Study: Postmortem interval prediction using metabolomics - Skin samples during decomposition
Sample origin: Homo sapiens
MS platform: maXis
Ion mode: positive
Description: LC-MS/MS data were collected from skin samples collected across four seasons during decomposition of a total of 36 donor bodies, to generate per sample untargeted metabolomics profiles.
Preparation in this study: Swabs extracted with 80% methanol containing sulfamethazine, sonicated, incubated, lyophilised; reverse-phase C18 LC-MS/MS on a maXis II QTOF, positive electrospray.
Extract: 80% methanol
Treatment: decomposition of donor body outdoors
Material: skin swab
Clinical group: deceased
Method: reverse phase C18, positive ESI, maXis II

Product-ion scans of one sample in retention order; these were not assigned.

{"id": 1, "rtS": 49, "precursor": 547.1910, "data": [[184.961, 17], [199.099, 17], [233.075, 117], [234.064, 20], [271.024, 20], [320.972, 16], [336.785, 15], [336.921, 21], [337.103, 999], [338.058, 42], [338.107, 197], [339.108, 28], [340.038, 16], [365.101, 27], [377.109, 22], [431.066, 16], [485.155, 18], [509.091, 18]]}

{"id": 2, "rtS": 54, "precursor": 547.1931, "data": [[181.076, 18], [215.014, 15], [233.076, 149], [234.084, 42], [237.074, 15], [241.963, 16], [247.935, 17], [285.117, 16], [300.994, 12], [313.113, 17], [333.352, 15], [336.997, 24], [337.105, 999], [338.058, 60], [338.104, 225], [339.073, 20], [339.116, 35], [361.042, 17]]}

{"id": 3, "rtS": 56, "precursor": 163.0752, "data": [[105.028, 268], [163.076, 999]]}

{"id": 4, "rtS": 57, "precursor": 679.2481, "data": [[149.061, 25], [243.086, 26], [278.757, 22], [279.116, 23], [336.990, 23], [337.104, 550], [337.331, 20], [338.096, 127], [347.152, 25], [365.046, 62], [365.132, 999], [366.138, 159], [366.704, 26], [367.145, 68], [368.152, 19], [536.201, 21], [547.233, 20], [635.304, 21]]}

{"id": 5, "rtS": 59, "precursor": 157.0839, "data": [[113.962, 73], [157.083, 999]]}

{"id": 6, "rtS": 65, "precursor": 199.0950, "data": [[137.064, 968], [166.129, 999], [174.960, 328], [181.089, 687], [181.161, 265], [190.115, 828]]}

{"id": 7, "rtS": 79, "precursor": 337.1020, "data": [[183.089, 28], [286.076, 27], [314.197, 36], [337.101, 999]]}

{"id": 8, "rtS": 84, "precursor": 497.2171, "data": [[183.093, 166], [215.081, 54], [236.084, 71], [261.109, 216], [267.126, 80], [317.240, 32], [337.105, 999], [337.323, 27], [338.030, 52], [338.081, 73], [338.114, 164], [339.113, 29], [340.113, 96], [345.721, 46], [365.093, 55], [392.271, 37], [449.152, 71]]}

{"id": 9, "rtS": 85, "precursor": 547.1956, "data": [[233.075, 215], [337.037, 80], [337.106, 999], [338.099, 192], [338.193, 63], [339.110, 49], [369.125, 58], [407.075, 32]]}

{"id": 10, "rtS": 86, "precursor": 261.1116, "data": [[204.111, 175], [261.111, 999]]}

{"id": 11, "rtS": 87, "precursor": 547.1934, "data": [[232.845, 59], [233.080, 149], [245.031, 57], [267.045, 82], [267.146, 63], [292.364, 60], [308.151, 70], [337.035, 66], [337.104, 999], [338.063, 107], [338.110, 180], [339.113, 99], [340.119, 60], [360.368, 44], [391.074, 50], [391.879, 118], [407.051, 48], [438.317, 54]]}

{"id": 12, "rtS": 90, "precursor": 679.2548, "data": [[166.089, 66], [218.073, 76], [315.106, 168], [337.106, 727], [337.344, 40], [338.092, 225], [365.030, 194], [365.063, 142], [365.137, 999], [366.134, 199], [367.131, 26], [368.159, 73], [378.132, 95], [397.141, 104], [520.107, 109]]}

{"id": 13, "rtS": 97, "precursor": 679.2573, "data": [[243.079, 60], [271.152, 50], [332.739, 27], [337.004, 55], [337.055, 80], [337.103, 476], [338.106, 309], [339.073, 70], [365.004, 28], [365.133, 999], [366.063, 43], [366.129, 244], [367.143, 67], [382.264, 45], [448.107, 54], [482.002, 48], [522.091, 45], [676.214, 73]]}

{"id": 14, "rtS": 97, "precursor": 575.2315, "data": [[233.057, 213], [233.099, 189], [234.032, 105], [244.095, 114], [261.075, 146], [261.113, 411], [321.206, 114], [337.076, 215], [337.108, 999], [338.115, 151], [365.098, 282], [365.139, 798], [366.148, 536], [367.100, 151], [367.147, 149], [391.128, 119], [413.270, 146], [462.071, 61]]}

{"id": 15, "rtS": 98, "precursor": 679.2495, "data": [[145.871, 92], [291.045, 69], [337.110, 999], [338.103, 109], [339.121, 66], [365.131, 931], [366.010, 92], [366.078, 90], [366.137, 519], [367.184, 54], [635.944, 57]]}

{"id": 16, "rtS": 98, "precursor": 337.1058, "data": [[101.025, 738], [167.964, 907], [285.111, 676], [313.068, 999]]}

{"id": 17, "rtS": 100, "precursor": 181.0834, "data": [[180.936, 61], [181.047, 158], [181.082, 999], [181.113, 171]]}

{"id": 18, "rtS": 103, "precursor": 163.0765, "data": [[105.034, 999], [106.044, 615]]}

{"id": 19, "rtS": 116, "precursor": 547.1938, "data": [[181.055, 50], [223.097, 54], [233.082, 119], [318.035, 61], [337.037, 94], [337.103, 999], [338.097, 147], [338.361, 13], [339.114, 52], [341.106, 24], [403.226, 12], [407.063, 50], [415.125, 44], [433.974, 48], [531.094, 54]]}

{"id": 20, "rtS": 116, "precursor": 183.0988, "data": [[99.034, 270], [109.096, 190], [165.074, 146], [183.101, 999]]}

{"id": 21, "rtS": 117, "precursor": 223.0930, "data": [[222.998, 127], [223.094, 999]]}

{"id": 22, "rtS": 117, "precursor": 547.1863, "data": [[178.869, 79], [225.108, 42], [233.073, 273], [258.775, 61], [263.069, 30], [289.060, 21], [336.942, 64], [336.980, 32], [337.102, 999], [338.094, 232], [339.992, 26], [345.103, 50], [376.072, 60], [405.087, 32], [456.698, 26]]}

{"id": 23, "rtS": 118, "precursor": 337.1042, "data": [[247.138, 68], [253.085, 16], [291.065, 53], [299.116, 45], [334.104, 13], [337.100, 999]]}

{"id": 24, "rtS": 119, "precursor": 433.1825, "data": [[151.120, 114], [183.033, 41], [188.122, 94], [223.081, 91], [223.094, 107], [225.105, 164], [230.274, 57], [232.079, 124], [233.052, 222], [233.082, 999], [234.064, 137], [234.783, 20], [253.108, 53], [392.202, 57], [416.195, 135]]}

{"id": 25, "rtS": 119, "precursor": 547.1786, "data": [[188.132, 63], [233.050, 34], [233.080, 121], [234.073, 42], [261.093, 80], [270.988, 52], [306.051, 28], [307.183, 23], [323.049, 26], [333.060, 27], [336.971, 72], [337.060, 158], [337.105, 999], [338.043, 70], [338.070, 90], [338.101, 242], [338.349, 34], [377.092, 39]]}

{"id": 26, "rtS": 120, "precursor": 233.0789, "data": [[176.063, 77], [233.078, 999]]}

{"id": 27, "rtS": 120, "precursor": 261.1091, "data": [[143.092, 87], [261.111, 999]]}

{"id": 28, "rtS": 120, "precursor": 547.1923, "data": [[105.032, 37], [163.032, 39], [203.079, 57], [224.089, 35], [233.078, 149], [233.736, 15], [235.052, 29], [261.118, 25], [312.026, 40], [334.096, 39], [337.104, 999], [338.096, 173], [339.108, 62], [340.060, 31], [345.166, 32], [363.041, 30], [385.187, 29], [407.062, 26]]}

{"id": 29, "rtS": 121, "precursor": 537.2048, "data": [[123.032, 44], [223.085, 30], [224.100, 30], [243.021, 38], [263.079, 35], [283.094, 39], [311.060, 30], [313.095, 31], [337.012, 119], [337.062, 209], [337.104, 999], [338.054, 85], [338.102, 139], [360.057, 24], [366.132, 65], [456.980, 38], [517.153, 24], [534.190, 25]]}

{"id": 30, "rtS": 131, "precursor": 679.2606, "data": [[149.059, 34], [262.992, 27], [291.058, 37], [332.148, 43], [337.062, 101], [337.109, 407], [338.109, 190], [365.133, 999], [365.195, 32], [366.077, 44], [366.130, 169], [367.098, 42], [367.136, 44], [368.138, 37], [373.079, 39], [499.161, 36], [501.282, 42], [676.417, 32]]}

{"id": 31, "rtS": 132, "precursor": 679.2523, "data": [[267.169, 35], [273.071, 31], [278.990, 35], [337.018, 40], [337.102, 868], [338.092, 113], [338.127, 54], [339.285, 42], [343.188, 47], [358.058, 33], [365.027, 87], [365.058, 38], [365.137, 999], [366.138, 418], [367.131, 46], [369.046, 32], [374.218, 38], [431.081, 29]]}

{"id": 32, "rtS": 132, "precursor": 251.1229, "data": [[251.043, 107], [251.071, 138], [251.101, 409], [251.127, 999], [251.219, 28]]}

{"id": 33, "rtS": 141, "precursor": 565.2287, "data": [[131.934, 36], [134.083, 31], [167.073, 29], [217.017, 31], [239.001, 29], [241.135, 33], [251.124, 999], [252.129, 199], [253.142, 28], [257.134, 37], [259.081, 25], [276.096, 27], [303.068, 26], [323.136, 33], [325.191, 42], [337.093, 138], [338.083, 45], [366.060, 24]]}

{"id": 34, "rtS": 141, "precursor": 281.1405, "data": [[112.093, 815], [129.086, 618], [175.112, 815], [186.783, 565], [230.060, 487], [245.117, 513], [265.105, 460], [265.158, 579], [265.258, 999], [279.210, 671]]}

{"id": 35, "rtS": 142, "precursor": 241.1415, "data": [[93.063, 123], [121.064, 149], [167.049, 131], [225.157, 120], [241.140, 999]]}

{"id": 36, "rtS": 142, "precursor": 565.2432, "data": [[107.038, 67], [249.112, 47], [251.127, 999], [252.136, 148], [253.116, 56], [259.044, 61], [280.092, 74], [281.148, 54], [337.101, 330], [337.274, 44], [353.091, 65], [355.068, 43], [355.153, 51], [365.132, 83], [384.049, 49], [392.143, 48], [552.107, 51], [563.209, 58]]}

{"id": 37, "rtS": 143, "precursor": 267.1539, "data": [[147.113, 193], [183.109, 175], [209.116, 452], [238.109, 103], [248.092, 210], [249.111, 994], [250.112, 197], [251.063, 291], [251.150, 228], [267.158, 999]]}

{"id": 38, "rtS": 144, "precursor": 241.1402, "data": [[99.038, 138], [105.034, 126], [106.038, 109], [107.034, 74], [125.093, 141], [137.040, 81], [199.065, 130], [199.149, 77], [202.191, 40], [205.121, 83], [207.137, 122], [223.139, 126], [241.140, 999]]}

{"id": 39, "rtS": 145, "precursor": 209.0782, "data": [[127.068, 69], [149.066, 206], [191.131, 126], [193.103, 87], [209.074, 999]]}

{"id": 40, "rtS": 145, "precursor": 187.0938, "data": [[123.081, 76], [141.092, 104], [151.045, 101], [151.078, 138], [152.084, 136], [169.078, 253], [170.093, 113], [183.958, 90], [187.094, 999]]}

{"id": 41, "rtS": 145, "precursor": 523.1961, "data": [[158.032, 53], [209.083, 47], [210.087, 34], [236.953, 33], [247.093, 39], [261.078, 33], [261.113, 33], [279.132, 41], [281.136, 54], [282.137, 41], [290.101, 41], [297.117, 42], [307.105, 36], [335.163, 33], [337.068, 238], [337.107, 999], [338.110, 204], [339.111, 40]]}

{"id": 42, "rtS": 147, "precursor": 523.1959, "data": [[210.082, 390], [211.081, 244], [229.923, 224], [261.112, 331], [281.105, 239], [281.136, 419], [283.148, 906], [284.146, 234], [325.209, 210], [337.096, 999], [338.086, 244], [338.114, 346], [343.144, 283], [343.192, 253], [360.170, 224], [433.926, 239], [453.969, 253], [483.102, 214]]}

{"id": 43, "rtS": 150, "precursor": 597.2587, "data": [[137.041, 70], [139.080, 61], [194.067, 66], [231.110, 70], [249.092, 69], [253.152, 81], [265.143, 134], [267.164, 66], [281.095, 73], [281.129, 261], [283.110, 105], [283.149, 999], [284.167, 86], [314.071, 84], [337.106, 610], [338.104, 195], [338.149, 64], [522.042, 69]]}

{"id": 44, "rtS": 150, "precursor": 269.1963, "data": [[112.067, 43], [112.089, 213], [159.075, 51], [163.106, 79], [187.091, 55], [197.096, 46], [223.167, 53], [229.214, 94], [250.116, 39], [251.121, 95], [267.129, 71], [269.193, 999]]}

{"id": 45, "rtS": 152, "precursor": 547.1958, "data": [[169.005, 39], [208.100, 31], [233.066, 116], [235.094, 35], [244.052, 44], [283.117, 41], [311.146, 34], [321.159, 43], [325.189, 35], [336.928, 31], [337.103, 999], [338.106, 292], [339.109, 62], [343.061, 34], [343.088, 34], [351.128, 37], [355.062, 32], [401.190, 45]]}

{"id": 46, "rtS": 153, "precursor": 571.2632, "data": [[163.059, 259], [181.115, 572], [203.094, 217], [209.089, 286], [223.057, 317], [227.116, 538], [245.139, 492], [255.099, 278], [261.110, 454], [263.149, 999], [264.145, 667], [273.086, 252], [297.138, 210], [306.192, 214], [317.117, 297], [337.006, 313], [337.091, 576], [365.132, 781]]}

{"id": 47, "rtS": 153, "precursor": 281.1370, "data": [[107.085, 82], [139.115, 43], [139.175, 53], [165.100, 130], [171.117, 106], [171.141, 116], [203.170, 26], [218.097, 91], [219.062, 75], [224.116, 173], [247.244, 96], [265.134, 193], [277.059, 116], [279.112, 87], [279.237, 77], [281.134, 999]]}

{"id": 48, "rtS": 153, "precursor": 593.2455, "data": [[201.089, 181], [251.137, 204], [252.127, 218], [270.105, 213], [277.109, 250], [281.133, 379], [282.145, 280], [283.085, 169], [283.155, 350], [308.963, 160], [309.109, 163], [336.970, 215], [337.109, 999], [352.182, 175], [365.135, 463], [382.079, 210], [428.091, 163], [552.184, 169]]}

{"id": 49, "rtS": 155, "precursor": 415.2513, "data": [[89.061, 625], [133.086, 999], [135.104, 298], [177.080, 327], [177.109, 420], [177.125, 479], [178.109, 298], [183.119, 368], [195.107, 228], [221.133, 409], [249.106, 397], [254.997, 286], [265.092, 426], [307.156, 315], [398.153, 362], [399.134, 409], [413.205, 292], [413.248, 280]]}

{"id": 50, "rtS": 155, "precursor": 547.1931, "data": [[149.062, 36], [227.034, 35], [231.082, 44], [233.079, 201], [242.124, 39], [265.135, 48], [267.112, 53], [267.161, 44], [323.113, 32], [337.015, 62], [337.103, 999], [338.105, 171], [339.117, 54], [339.179, 34], [343.129, 54], [365.120, 32], [396.168, 36], [529.271, 47]]}

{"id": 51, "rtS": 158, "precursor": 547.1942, "data": [[191.146, 51], [233.075, 147], [261.104, 73], [293.129, 44], [323.149, 40], [323.220, 33], [327.137, 33], [334.040, 35], [337.104, 999], [338.064, 40], [338.107, 258], [339.112, 75], [343.105, 38], [345.025, 43], [365.136, 48], [373.199, 38], [387.137, 52], [545.226, 33]]}

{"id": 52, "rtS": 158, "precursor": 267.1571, "data": [[83.087, 207], [127.078, 151], [151.117, 157], [175.097, 127], [175.124, 165], [192.106, 145], [201.128, 127], [221.123, 115], [222.127, 207], [231.112, 100], [231.144, 195], [238.205, 204], [249.109, 458], [249.144, 245], [250.116, 154], [251.122, 168], [265.255, 151], [267.156, 999]]}

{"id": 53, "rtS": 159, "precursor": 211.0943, "data": [[105.036, 557], [108.089, 46], [119.069, 112], [149.056, 999], [150.059, 367], [164.153, 36], [174.142, 82], [175.061, 94], [193.140, 55], [195.025, 100], [197.049, 64], [211.094, 755]]}

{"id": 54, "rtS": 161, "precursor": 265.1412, "data": [[165.062, 74], [171.969, 58], [189.084, 47], [189.095, 64], [190.067, 46], [203.134, 54], [205.089, 56], [207.094, 296], [207.184, 31], [207.247, 30], [229.163, 66], [245.121, 50], [249.138, 57], [249.161, 68], [259.103, 67], [262.905, 81], [265.137, 999]]}

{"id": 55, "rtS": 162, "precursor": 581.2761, "data": [[160.070, 98], [167.065, 161], [189.097, 103], [220.067, 113], [241.137, 86], [249.117, 91], [265.112, 107], [265.144, 471], [266.120, 85], [267.156, 904], [268.150, 85], [337.109, 999], [337.169, 97], [338.102, 370], [387.166, 85], [409.155, 103], [579.165, 160], [579.251, 87]]}

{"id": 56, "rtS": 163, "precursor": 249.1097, "data": [[131.083, 147], [157.059, 168], [158.069, 177], [160.035, 189], [160.087, 128], [161.095, 244], [175.102, 162], [185.120, 153], [187.076, 195], [195.102, 156], [203.109, 76], [211.156, 34], [221.117, 73], [221.162, 82], [231.081, 113], [234.099, 113], [249.107, 999]]}

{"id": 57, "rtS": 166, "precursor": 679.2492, "data": [[188.133, 25], [227.147, 29], [232.998, 31], [253.081, 25], [337.105, 432], [337.167, 26], [337.198, 31], [338.107, 92], [362.129, 27], [364.212, 32], [365.138, 999], [366.092, 31], [366.136, 226], [367.096, 25], [367.135, 45], [367.207, 35], [479.203, 29], [607.201, 27]]}

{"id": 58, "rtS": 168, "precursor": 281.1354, "data": [[111.113, 50], [123.077, 137], [135.076, 52], [149.045, 60], [161.098, 61], [165.077, 92], [166.082, 48], [199.176, 53], [201.098, 65], [204.140, 84], [223.101, 52], [245.122, 48], [263.138, 48], [265.084, 75], [265.120, 58], [279.089, 56], [279.219, 70], [281.136, 999]]}

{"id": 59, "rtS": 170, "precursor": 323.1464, "data": [[99.082, 107], [111.083, 76], [125.084, 106], [126.092, 133], [147.041, 98], [179.112, 171], [181.051, 113], [203.155, 71], [211.065, 120], [229.038, 80], [247.246, 107], [276.114, 100], [278.138, 98], [287.037, 98], [287.171, 73], [305.116, 91], [321.132, 166], [323.142, 999]]}

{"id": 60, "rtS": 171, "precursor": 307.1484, "data": [[95.051, 48], [109.097, 120], [166.087, 108], [197.017, 98], [200.040, 151], [215.026, 168], [263.045, 115], [288.175, 118], [289.135, 250], [305.077, 62], [305.128, 91], [305.239, 110], [307.151, 999]]}

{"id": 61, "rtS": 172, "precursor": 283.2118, "data": [[85.105, 51], [111.077, 55], [112.086, 642], [123.040, 239], [147.118, 50], [163.146, 49], [165.128, 51], [172.136, 50], [189.084, 50], [205.121, 48], [211.135, 48], [223.098, 49], [225.108, 114], [231.169, 47], [265.108, 50], [281.097, 49], [281.136, 44], [283.213, 999]]}

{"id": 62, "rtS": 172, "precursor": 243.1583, "data": [[97.031, 242], [109.062, 246], [125.101, 882], [143.103, 999], [178.981, 220], [183.103, 233], [198.113, 220], [225.124, 152], [225.151, 229], [233.059, 233], [243.155, 896]]}

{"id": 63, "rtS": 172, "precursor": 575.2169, "data": [[233.075, 133], [259.100, 75], [261.106, 385], [262.116, 85], [332.998, 69], [334.244, 71], [336.158, 77], [337.053, 155], [337.102, 595], [338.116, 164], [353.177, 69], [365.079, 110], [365.131, 999], [366.077, 76], [366.108, 89], [366.147, 191], [572.318, 72], [575.215, 839]]}

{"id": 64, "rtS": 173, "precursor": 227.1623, "data": [[99.041, 382], [121.065, 158], [123.081, 181], [125.106, 271], [135.105, 141], [151.099, 164], [167.111, 188], [167.151, 158], [168.115, 164], [173.129, 215], [186.179, 194], [191.131, 513], [208.098, 228], [209.118, 483], [209.151, 999], [211.121, 158], [212.107, 161], [227.159, 526]]}

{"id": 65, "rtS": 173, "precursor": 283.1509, "data": [[97.022, 257], [112.092, 325], [160.123, 223], [167.027, 263], [167.109, 280], [181.054, 582], [181.093, 240], [182.052, 217], [183.061, 354], [190.857, 302], [201.126, 234], [205.127, 240], [225.100, 234], [225.132, 354], [247.245, 240], [265.098, 240], [265.145, 999], [265.227, 240]]}

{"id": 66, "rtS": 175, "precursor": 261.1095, "data": [[91.041, 57], [105.021, 57], [109.086, 50], [127.096, 50], [127.112, 102], [168.085, 51], [176.030, 70], [189.113, 69], [191.145, 50], [209.157, 165], [215.138, 66], [218.112, 60], [227.125, 52], [227.164, 473], [228.166, 90], [237.112, 47], [245.144, 75], [261.106, 999]]}

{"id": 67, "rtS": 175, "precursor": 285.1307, "data": [[86.033, 323], [99.045, 509], [103.077, 247], [105.021, 233], [112.087, 271], [154.130, 271], [169.149, 295], [179.100, 233], [181.104, 328], [223.047, 357], [238.157, 295], [243.088, 271], [248.221, 266], [266.238, 285], [267.146, 323], [283.146, 999], [283.219, 661], [283.255, 285]]}

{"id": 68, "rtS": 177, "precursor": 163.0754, "data": [[105.027, 96], [163.076, 999]]}

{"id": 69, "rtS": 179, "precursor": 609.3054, "data": [[192.076, 29], [261.118, 28], [265.126, 28], [267.051, 32], [267.156, 999], [268.156, 173], [286.084, 23], [301.141, 22], [307.149, 37], [311.143, 24], [349.161, 44], [365.074, 41], [365.132, 117], [367.155, 40], [367.195, 29], [369.177, 24], [384.135, 21], [542.157, 23]]}

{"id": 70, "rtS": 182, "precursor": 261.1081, "data": [[101.127, 19], [125.105, 22], [131.047, 55], [171.121, 39], [183.142, 34], [184.074, 57], [185.047, 28], [188.807, 41], [189.124, 36], [189.239, 23], [209.153, 42], [225.140, 27], [227.156, 47], [228.123, 63], [242.136, 43], [245.141, 35], [261.111, 999]]}

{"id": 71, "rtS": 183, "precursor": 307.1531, "data": [[105.032, 26], [123.900, 28], [125.098, 25], [140.121, 29], [143.104, 41], [171.019, 35], [183.102, 23], [204.069, 27], [219.069, 27], [223.123, 27], [228.051, 37], [247.223, 29], [259.039, 37], [262.028, 29], [305.112, 69], [305.135, 39], [305.244, 34], [307.149, 999]]}

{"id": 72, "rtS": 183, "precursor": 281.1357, "data": [[79.057, 724], [95.083, 753], [111.119, 927], [114.077, 999], [127.075, 912], [127.118, 681], [139.145, 710], [167.143, 492], [178.998, 768], [190.124, 695], [223.128, 580], [252.171, 550], [263.107, 753], [263.163, 956], [265.099, 768], [265.117, 623], [265.147, 681], [279.124, 898]]}

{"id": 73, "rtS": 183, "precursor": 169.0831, "data": [[107.084, 187], [111.011, 137], [141.045, 261], [169.079, 999]]}

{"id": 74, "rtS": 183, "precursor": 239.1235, "data": [[105.030, 171], [109.063, 111], [117.093, 109], [123.082, 201], [129.093, 148], [156.185, 105], [159.103, 137], [163.048, 120], [163.077, 999], [164.081, 433], [170.113, 90], [177.068, 96], [177.094, 148], [181.074, 135], [199.131, 111], [203.178, 135], [209.050, 122], [222.117, 118]]}
